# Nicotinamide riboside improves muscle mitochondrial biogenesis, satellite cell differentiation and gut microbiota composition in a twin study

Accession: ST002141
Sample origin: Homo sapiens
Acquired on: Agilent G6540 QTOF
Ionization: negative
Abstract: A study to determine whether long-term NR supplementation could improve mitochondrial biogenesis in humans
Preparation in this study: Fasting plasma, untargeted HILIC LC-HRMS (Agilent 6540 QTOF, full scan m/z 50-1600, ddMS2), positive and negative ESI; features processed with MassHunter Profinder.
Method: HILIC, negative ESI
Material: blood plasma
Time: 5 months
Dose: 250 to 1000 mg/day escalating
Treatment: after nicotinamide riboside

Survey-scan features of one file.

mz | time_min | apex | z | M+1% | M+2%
1474.335 | 3.21 | 1.0e3 | - | - | -
1390.379 | 3.21 | 9.9e2 | - | - | -
466.804 | 3.23 | 1.2e3 | - | - | -
308.998 | 3.27 | 1.6e3 | - | - | -
470.996 | 3.27 | 1.3e3 | - | - | -
596.996 | 3.27 | 1.3e3 | - | - | -
344.989 | 3.27 | 1.2e3 | - | - | -
505.001 | 3.27 | 1.1e3 | - | - | -
304.988 | 3.27 | 1.0e3 | - | - | -
554.995 | 3.27 | 1.0e3 | - | - | -
318.987 | 3.28 | 1.3e3 | - | - | -
189.042 | 3.28 | 1.3e3 | - | - | -
423.004 | 3.28 | 1.1e3 | - | - | -
528.992 | 3.28 | 1.0e3 | - | - | -
551.001 | 3.28 | 9.9e2 | - | - | -
500.996 | 3.29 | 1.1e3 | - | - | -
417.001 | 3.29 | 1.0e3 | - | - | -
405.001 | 3.29 | 1.0e3 | - | - | -
706.353 | 3.36 | 1.4e3 | - | - | -
184.832 | 3.36 | 1.1e3 | - | - | -
240.990 | 3.36 | 1.1e3 | - | - | -
490.992 | 3.37 | 1.5e3 | - | - | -
608.990 | 3.37 | 1.3e3 | - | - | -
430.991 | 3.37 | 1.1e3 | - | - | -
831.021 | 3.37 | 9.9e2 | - | - | -
537.003 | 3.38 | 1.6e3 | - | - | -
528.998 | 3.38 | 1.5e3 | - | - | -
448.996 | 3.38 | 1.5e3 | - | - | -
392.991 | 3.38 | 1.5e3 | - | - | -
367.000 | 3.38 | 1.4e3 | - | - | -
194.989 | 3.38 | 1.4e3 | - | - | -
492.995 | 3.38 | 1.4e3 | - | - | -
236.980 | 3.38 | 1.4e3 | - | - | -
494.995 | 3.38 | 1.4e3 | - | - | -
665.000 | 3.38 | 1.4e3 | - | - | -
532.994 | 3.38 | 1.3e3 | - | - | -
444.990 | 3.38 | 1.3e3 | - | - | -
658.998 | 3.38 | 1.2e3 | - | - | -
312.992 | 3.38 | 1.2e3 | - | - | -
256.768 | 3.38 | 1.2e3 | - | - | -
330.993 | 3.38 | 1.2e3 | - | - | -
210.931 | 3.38 | 1.1e3 | - | - | -
330.700 | 3.38 | 1.1e3 | - | - | -
708.997 | 3.38 | 1.0e3 | - | - | -
310.990 | 3.38 | 1.0e3 | - | - | -
853.010 | 3.38 | 1.0e3 | - | - | -
803.009 | 3.38 | 9.9e2 | - | - | -
498.997 | 3.39 | 1.6e3 | - | - | -
252.993 | 3.39 | 1.6e3 | - | - | -
394.988 | 3.39 | 1.6e3 | - | - | -
284.997 | 3.39 | 1.5e3 | - | - | -
604.999 | 3.39 | 1.5e3 | - | - | -
637.000 | 3.39 | 1.5e3 | - | - | -
578.992 | 3.39 | 1.4e3 | - | - | -
611.000 | 3.39 | 1.4e3 | - | - | -
625.001 | 3.39 | 1.4e3 | - | - | -
282.990 | 3.39 | 1.4e3 | - | - | -
582.997 | 3.39 | 1.3e3 | - | - | -
585.001 | 3.39 | 1.3e3 | - | - | -
653.000 | 3.39 | 1.3e3 | - | - | -
590.996 | 3.39 | 1.3e3 | - | - | -
627.000 | 3.39 | 1.2e3 | - | - | -
480.561 | 3.39 | 1.2e3 | - | - | -
556.492 | 3.39 | 1.2e3 | - | - | -
272.991 | 3.39 | 1.2e3 | - | - | -
296.995 | 3.39 | 1.2e3 | - | - | -
748.997 | 3.39 | 1.2e3 | - | - | -
404.995 | 3.39 | 1.2e3 | - | - | -
761.002 | 3.39 | 1.2e3 | - | - | -
558.489 | 3.39 | 1.1e3 | - | - | -
607.002 | 3.39 | 1.1e3 | - | - | -
618.995 | 3.39 | 1.1e3 | - | - | -
290.997 | 3.39 | 1.1e3 | - | - | -
651.003 | 3.39 | 1.1e3 | - | - | -
280.992 | 3.39 | 1.1e3 | - | - | -
554.995 | 3.39 | 1.1e3 | - | - | -
692.998 | 3.39 | 1.1e3 | - | - | -
777.008 | 3.39 | 1.1e3 | - | - | -
815.001 | 3.39 | 1.1e3 | - | - | -
262.993 | 3.39 | 1.1e3 | - | - | -
643.005 | 3.39 | 1.1e3 | - | - | -
809.011 | 3.39 | 1.0e3 | - | - | -
595.000 | 3.40 | 1.6e3 | - | - | -
488.995 | 3.40 | 1.6e3 | - | - | -
378.998 | 3.40 | 1.5e3 | - | - | -
398.999 | 3.40 | 1.5e3 | - | - | -
677.001 | 3.40 | 1.5e3 | - | - | -
472.999 | 3.40 | 1.5e3 | - | - | -
506.993 | 3.40 | 1.5e3 | - | - | -
316.993 | 3.40 | 1.4e3 | - | - | -
526.999 | 3.40 | 1.4e3 | - | - | -
613.004 | 3.40 | 1.4e3 | - | - | -
422.993 | 3.40 | 1.4e3 | - | - | -
639.000 | 3.40 | 1.3e3 | - | - | -
725.001 | 3.40 | 1.3e3 | - | - | -
452.997 | 3.40 | 1.3e3 | - | - | -
630.424 | 3.40 | 1.3e3 | - | - | -
660.999 | 3.40 | 1.3e3 | - | - | -
647.004 | 3.40 | 1.3e3 | - | - | -
753.000 | 3.40 | 1.2e3 | - | - | -
737.002 | 3.40 | 1.2e3 | - | - | -
839.013 | 3.40 | 1.2e3 | - | - | -
723.000 | 3.40 | 1.1e3 | - | - | -
683.003 | 3.40 | 1.1e3 | - | - | -
726.997 | 3.40 | 1.1e3 | - | - | -
789.000 | 3.40 | 1.1e3 | - | - | -
805.003 | 3.40 | 1.0e3 | - | - | -
484.555 | 3.40 | 1.0e3 | - | - | -
632.421 | 3.40 | 1.0e3 | - | - | -
474.992 | 3.41 | 1.6e3 | - | - | -
681.001 | 3.41 | 1.6e3 | - | - | -
434.995 | 3.41 | 1.5e3 | - | - | -
542.998 | 3.41 | 1.5e3 | - | - | -
614.999 | 3.41 | 1.5e3 | - | - | -
571.000 | 3.41 | 1.4e3 | - | - | -
258.995 | 3.41 | 1.4e3 | - | - | -
533.000 | 3.41 | 1.4e3 | - | - | -
410.994 | 3.41 | 1.3e3 | - | - | -
256.987 | 3.41 | 1.3e3 | - | - | -
560.997 | 3.41 | 1.3e3 | - | - | -
732.994 | 3.41 | 1.3e3 | - | - | -
663.002 | 3.41 | 1.2e3 | - | - | -
530.997 | 3.41 | 1.2e3 | - | - | -
713.001 | 3.41 | 1.2e3 | - | - | -
538.991 | 3.41 | 1.2e3 | - | - | -
594.992 | 3.41 | 1.2e3 | - | - | -
576.999 | 3.41 | 1.2e3 | - | - | -
230.988 | 3.41 | 1.1e3 | - | - | -
755.001 | 3.41 | 1.1e3 | - | - | -
767.002 | 3.41 | 1.1e3 | - | - | -
773.002 | 3.41 | 1.1e3 | - | - | -
687.007 | 3.41 | 1.0e3 | - | - | -
294.988 | 3.42 | 1.5e3 | - | - | -
400.996 | 3.42 | 1.5e3 | - | - | -
505.000 | 3.42 | 1.5e3 | - | - | -
1004.077 | 3.42 | 1.5e3 | - | - | -
396.996 | 3.42 | 1.5e3 | - | - | -
302.990 | 3.42 | 1.5e3 | - | - | -
656.999 | 3.42 | 1.4e3 | - | - | -
634.998 | 3.42 | 1.4e3 | 1 | 43 | -
552.997 | 3.42 | 1.4e3 | - | - | -
412.994 | 3.42 | 1.4e3 | - | - | -
228.991 | 3.42 | 1.3e3 | - | - | -
446.999 | 3.42 | 1.3e3 | - | - | -
336.691 | 3.42 | 1.2e3 | - | - | -
780.999 | 3.42 | 1.2e3 | - | - | -
258.998 | 3.42 | 1.2e3 | - | - | -
769.009 | 3.42 | 1.2e3 | - | - | -
716.994 | 3.42 | 1.2e3 | - | - | -
609.000 | 3.42 | 1.2e3 | - | - | -
370.998 | 3.42 | 1.2e3 | - | - | -
711.012 | 3.42 | 1.2e3 | - | - | -
729.002 | 3.42 | 1.2e3 | - | - | -
286.992 | 3.42 | 1.2e3 | - | - | -
601.003 | 3.42 | 1.1e3 | - | - | -
240.993 | 3.42 | 1.1e3 | - | - | -
751.007 | 3.42 | 1.1e3 | - | - | -
408.626 | 3.42 | 1.0e3 | - | - | -
827.007 | 3.42 | 1.0e3 | - | - | -
857.007 | 3.42 | 1.0e3 | - | - | -
941.007 | 3.42 | 1.0e3 | - | - | -
849.002 | 3.42 | 9.9e2 | - | - | -
454.997 | 3.43 | 1.6e3 | - | - | -
160.842 | 3.43 | 1.5e3 | - | - | -
476.995 | 3.43 | 1.5e3 | - | - | -
538.999 | 3.43 | 1.5e3 | - | - | -
336.992 | 3.43 | 1.4e3 | - | - | -
733.002 | 3.43 | 1.3e3 | - | - | -
360.991 | 3.43 | 1.3e3 | - | - | -
584.997 | 3.43 | 1.2e3 | - | - | -
709.010 | 3.43 | 1.2e3 | - | - | -
414.993 | 3.43 | 1.1e3 | - | - | -
739.000 | 3.43 | 1.1e3 | - | - | -
801.004 | 3.43 | 1.1e3 | - | - | -
837.005 | 3.43 | 1.0e3 | - | - | -
546.999 | 3.44 | 1.5e3 | - | - | -
632.997 | 3.44 | 1.4e3 | - | - | -
388.996 | 3.44 | 1.4e3 | - | - | -
679.001 | 3.44 | 1.3e3 | - | - | -
654.997 | 3.44 | 1.3e3 | - | - | -
695.001 | 3.44 | 1.2e3 | - | - | -
641.001 | 3.44 | 1.2e3 | - | - | -
686.999 | 3.44 | 1.2e3 | - | - | -
715.000 | 3.44 | 1.2e3 | - | - | -
768.998 | 3.44 | 1.0e3 | - | - | -
913.008 | 3.44 | 9.9e2 | - | - | -
402.994 | 3.45 | 1.6e3 | - | - | -
438.994 | 3.45 | 1.5e3 | - | - | -
405.000 | 3.45 | 1.5e3 | - | - | -
711.002 | 3.45 | 1.4e3 | - | - | -
274.992 | 3.45 | 1.4e3 | - | - | -
602.996 | 3.45 | 1.3e3 | - | - | -
330.997 | 3.45 | 1.1e3 | - | - | -
833.012 | 3.45 | 1.0e3 | - | - | -
434.995 | 3.46 | 1.6e3 | - | - | -
549.001 | 3.46 | 1.6e3 | - | - | -
555.000 | 3.46 | 1.5e3 | - | - | -
442.992 | 3.46 | 1.4e3 | - | - | -
699.001 | 3.46 | 1.2e3 | - | - | -
697.000 | 3.46 | 1.1e3 | - | - | -
835.002 | 3.46 | 9.9e2 | - | - | -
332.996 | 3.47 | 1.5e3 | - | - | -
481.002 | 3.47 | 1.4e3 | - | - | -
362.994 | 3.47 | 1.4e3 | - | - | -
672.997 | 3.47 | 1.3e3 | - | - | -
734.999 | 3.47 | 1.2e3 | - | - | -
642.998 | 3.47 | 1.1e3 | - | - | -
817.002 | 3.47 | 1.1e3 | - | - | -
620.992 | 3.47 | 1.0e3 | - | - | -
640.993 | 3.47 | 9.9e2 | - | - | -
863.008 | 3.47 | 9.8e2 | - | - | -
298.995 | 3.48 | 1.2e3 | - | - | -
779.008 | 3.48 | 1.2e3 | - | - | -
610.993 | 3.48 | 9.9e2 | - | - | -
456.993 | 3.49 | 1.5e3 | - | - | -
599.000 | 3.49 | 1.4e3 | - | - | -
344.991 | 3.49 | 1.4e3 | - | - | -
444.990 | 3.49 | 1.3e3 | - | - | -
777.000 | 3.49 | 1.2e3 | - | - | -
811.006 | 3.49 | 1.1e3 | - | - | -
280.989 | 3.49 | 1.1e3 | - | - | -
250.994 | 3.50 | 1.4e3 | - | - | -
496.999 | 3.50 | 1.3e3 | - | - | -
616.998 | 3.50 | 1.1e3 | - | - | -
717.000 | 3.50 | 1.1e3 | - | - | -
639.002 | 3.50 | 1.1e3 | - | - | -
889.008 | 3.50 | 1.0e3 | - | - | -
807.005 | 3.50 | 9.8e2 | - | - | -
436.994 | 3.51 | 1.6e3 | - | - | -
666.995 | 3.51 | 1.2e3 | - | - | -
428.991 | 3.51 | 1.2e3 | - | - | -
412.999 | 3.51 | 1.2e3 | - | - | -
883.009 | 3.51 | 1.1e3 | - | - | -
460.995 | 3.52 | 1.5e3 | - | - | -
629.002 | 3.52 | 1.5e3 | - | - | -
358.992 | 3.53 | 1.5e3 | - | - | -
518.996 | 3.53 | 1.4e3 | - | - | -
731.000 | 3.53 | 1.3e3 | - | - | -
366.990 | 3.53 | 1.3e3 | - | - | -
382.994 | 3.53 | 1.2e3 | - | - | -
252.989 | 3.53 | 1.1e3 | - | - | -
370.994 | 3.54 | 1.4e3 | - | - | -
512.997 | 3.54 | 1.3e3 | - | - | -
793.001 | 3.54 | 1.1e3 | - | - | -
556.995 | 3.55 | 1.3e3 | - | - | -
296.999 | 3.55 | 1.2e3 | - | - | -
634.998 | 3.55 | 1.2e3 | - | - | -
342.989 | 3.56 | 1.6e3 | - | - | -
304.991 | 3.56 | 1.4e3 | - | - | -
320.992 | 3.57 | 1.3e3 | - | - | -
709.002 | 3.57 | 1.0e3 | - | - | -
746.999 | 3.58 | 1.5e3 | - | - | -
545.003 | 3.58 | 1.2e3 | - | - | -
787.004 | 3.58 | 9.9e2 | - | - | -
430.997 | 3.59 | 1.4e3 | - | - | -
619.000 | 3.59 | 1.4e3 | - | - | -
346.995 | 3.59 | 1.3e3 | - | - | -
680.996 | 3.59 | 1.3e3 | - | - | -
779.002 | 3.59 | 1.2e3 | - | - | -
558.995 | 3.59 | 9.8e2 | - | - | -
306.996 | 3.60 | 1.5e3 | - | - | -
197.808 | 3.60 | 1.2e3 | - | - | -
815.005 | 3.60 | 1.1e3 | - | - | -
616.998 | 3.61 | 1.5e3 | - | - | -
392.987 | 3.61 | 1.3e3 | - | - | -
612.997 | 3.61 | 1.3e3 | - | - | -
388.993 | 3.61 | 1.3e3 | - | - | -
240.990 | 3.61 | 1.3e3 | - | - | -
759.004 | 3.61 | 1.2e3 | - | - | -
446.991 | 3.61 | 1.1e3 | - | - | -
667.003 | 3.61 | 1.1e3 | - | - | -
412.992 | 3.61 | 1.1e3 | - | - | -
630.994 | 3.61 | 1.1e3 | - | - | -
462.991 | 3.61 | 1.0e3 | - | - | -
791.006 | 3.61 | 1.0e3 | - | - | -
531.000 | 3.62 | 1.6e3 | - | - | -
544.994 | 3.62 | 1.3e3 | - | - | -
380.995 | 3.62 | 1.3e3 | - | - | -
620.998 | 3.62 | 1.3e3 | - | - | -
226.995 | 3.62 | 1.2e3 | - | - | -
748.999 | 3.62 | 1.1e3 | - | - | -
769.008 | 3.62 | 1.0e3 | - | - | -
254.989 | 3.62 | 9.9e2 | - | - | -
298.995 | 3.63 | 1.3e3 | - | - | -
496.993 | 3.63 | 1.2e3 | - | - | -
594.996 | 3.63 | 1.2e3 | - | - | -
708.996 | 3.63 | 1.1e3 | - | - | -
328.993 | 3.63 | 9.9e2 | - | - | -
414.997 | 3.64 | 1.6e3 | - | - | -
486.996 | 3.64 | 1.6e3 | - | - | -
482.996 | 3.64 | 1.5e3 | - | - | -
368.996 | 3.64 | 1.4e3 | - | - | -
580.998 | 3.64 | 1.4e3 | - | - | -
536.995 | 3.64 | 1.3e3 | - | - | -
242.990 | 3.64 | 1.2e3 | - | - | -
829.007 | 3.64 | 1.1e3 | - | - | -
360.992 | 3.64 | 1.0e3 | - | - | -
218.989 | 3.65 | 1.6e3 | - | - | -
402.998 | 3.65 | 1.5e3 | - | - | -
474.993 | 3.65 | 1.4e3 | - | - | -
600.998 | 3.65 | 1.4e3 | - | - | -
502.995 | 3.65 | 1.3e3 | - | - | -
669.001 | 3.65 | 1.2e3 | - | - | -
386.992 | 3.66 | 1.6e3 | - | - | -
426.992 | 3.66 | 1.5e3 | - | - | -
701.003 | 3.66 | 1.2e3 | - | - | -
578.997 | 3.67 | 1.4e3 | - | - | -
450.990 | 3.67 | 1.4e3 | - | - | -
562.993 | 3.67 | 1.3e3 | - | - | -
644.999 | 3.67 | 1.2e3 | - | - | -
698.999 | 3.67 | 1.2e3 | - | - | -
658.999 | 3.67 | 1.1e3 | - | - | -
744.996 | 3.67 | 1.0e3 | - | - | -
406.994 | 3.68 | 1.6e3 | - | - | -
488.989 | 3.68 | 1.6e3 | - | - | -
340.994 | 3.68 | 1.6e3 | - | - | -
392.990 | 3.68 | 1.3e3 | - | - | -
576.997 | 3.68 | 1.2e3 | - | - | -
478.991 | 3.68 | 1.2e3 | - | - | -
410.990 | 3.68 | 1.1e3 | - | - | -
536.999 | 3.69 | 1.5e3 | - | - | -
400.991 | 3.69 | 1.5e3 | - | - | -
384.991 | 3.69 | 1.4e3 | - | - | -
412.999 | 3.69 | 1.2e3 | - | - | -
727.004 | 3.69 | 1.1e3 | - | - | -
624.994 | 3.69 | 1.1e3 | - | - | -
843.004 | 3.69 | 1.0e3 | - | - | -
256.987 | 3.70 | 1.6e3 | - | - | -
334.992 | 3.70 | 1.5e3 | - | - | -
396.994 | 3.70 | 1.5e3 | - | - | -
600.997 | 3.70 | 1.4e3 | - | - | -
769.000 | 3.70 | 1.3e3 | - | - | -
252.990 | 3.70 | 1.2e3 | - | - | -
640.998 | 3.70 | 1.1e3 | - | - | -
236.980 | 3.70 | 1.1e3 | - | - | -
316.996 | 3.70 | 1.1e3 | - | - | -
821.005 | 3.70 | 1.0e3 | - | - | -
344.987 | 3.71 | 1.6e3 | - | - | -
420.995 | 3.71 | 1.5e3 | - | - | -
348.996 | 3.71 | 1.3e3 | - | - | -
687.001 | 3.71 | 1.3e3 | - | - | -
670.999 | 3.71 | 1.2e3 | - | - | -
650.996 | 3.71 | 1.2e3 | - | - | -
823.010 | 3.71 | 1.1e3 | - | - | -
809.007 | 3.71 | 1.0e3 | - | - | -
532.996 | 3.73 | 1.5e3 | - | - | -
336.990 | 3.73 | 1.4e3 | - | - | -
322.992 | 3.73 | 1.4e3 | - | - | -
574.997 | 3.73 | 1.3e3 | - | - | -
364.994 | 3.73 | 1.1e3 | - | - | -
618.995 | 3.73 | 1.1e3 | - | - | -
713.005 | 3.73 | 1.0e3 | - | - | -
296.996 | 3.74 | 1.4e3 | - | - | -
423.001 | 3.74 | 1.4e3 | - | - | -
398.996 | 3.74 | 1.2e3 | - | - | -
526.994 | 3.74 | 1.1e3 | - | - | -
784.998 | 3.74 | 1.0e3 | - | - | -
694.994 | 3.74 | 9.9e2 | - | - | -
476.987 | 3.75 | 1.4e3 | - | - | -
646.997 | 3.75 | 1.4e3 | - | - | -
286.990 | 3.75 | 1.3e3 | - | - | -
674.998 | 3.75 | 1.2e3 | - | - | -
799.001 | 3.75 | 1.1e3 | - | - | -
302.992 | 3.76 | 1.4e3 | - | - | -
630.994 | 3.76 | 1.2e3 | - | - | -
512.991 | 3.76 | 1.2e3 | - | - | -
765.003 | 3.76 | 1.1e3 | - | - | -
751.003 | 3.76 | 1.1e3 | - | - | -
258.996 | 3.76 | 1.1e3 | - | - | -
869.004 | 3.76 | 1.0e3 | - | - | -
819.000 | 3.76 | 1.0e3 | - | - | -
563.000 | 3.77 | 1.5e3 | - | - | -
550.995 | 3.77 | 1.5e3 | - | - | -
442.994 | 3.77 | 1.1e3 | - | - | -
672.998 | 3.77 | 1.1e3 | - | - | -
262.993 | 3.78 | 1.6e3 | - | - | -
648.997 | 3.78 | 1.3e3 | - | - | -
568.998 | 3.78 | 1.3e3 | - | - | -
378.998 | 3.78 | 1.0e3 | - | - | -
516.997 | 3.79 | 1.5e3 | - | - | -
226.993 | 3.79 | 1.5e3 | - | - | -
897.003 | 3.79 | 1.1e3 | - | - | -
979.011 | 3.79 | 1.1e3 | - | - | -
238.995 | 3.79 | 1.1e3 | - | - | -
282.996 | 3.79 | 1.0e3 | - | - | -
256.990 | 3.80 | 1.2e3 | - | - | -
468.999 | 3.80 | 1.2e3 | - | - | -
638.995 | 3.80 | 1.2e3 | - | - | -
446.997 | 3.80 | 1.1e3 | - | - | -
272.993 | 3.80 | 1.1e3 | - | - | -
598.991 | 3.80 | 1.1e3 | - | - | -
278.990 | 3.80 | 1.0e3 | - | - | -
678.996 | 3.80 | 1.0e3 | - | - | -
462.996 | 3.81 | 1.3e3 | - | - | -
119.036 | 3.81 | 1.2e3 | - | - | -
651.004 | 3.81 | 1.2e3 | - | - | -
297.000 | 3.81 | 1.1e3 | - | - | -
692.999 | 3.81 | 1.1e3 | - | - | -
757.001 | 3.81 | 1.0e3 | - | - | -
291.007 | 3.82 | 1.2e3 | - | - | -
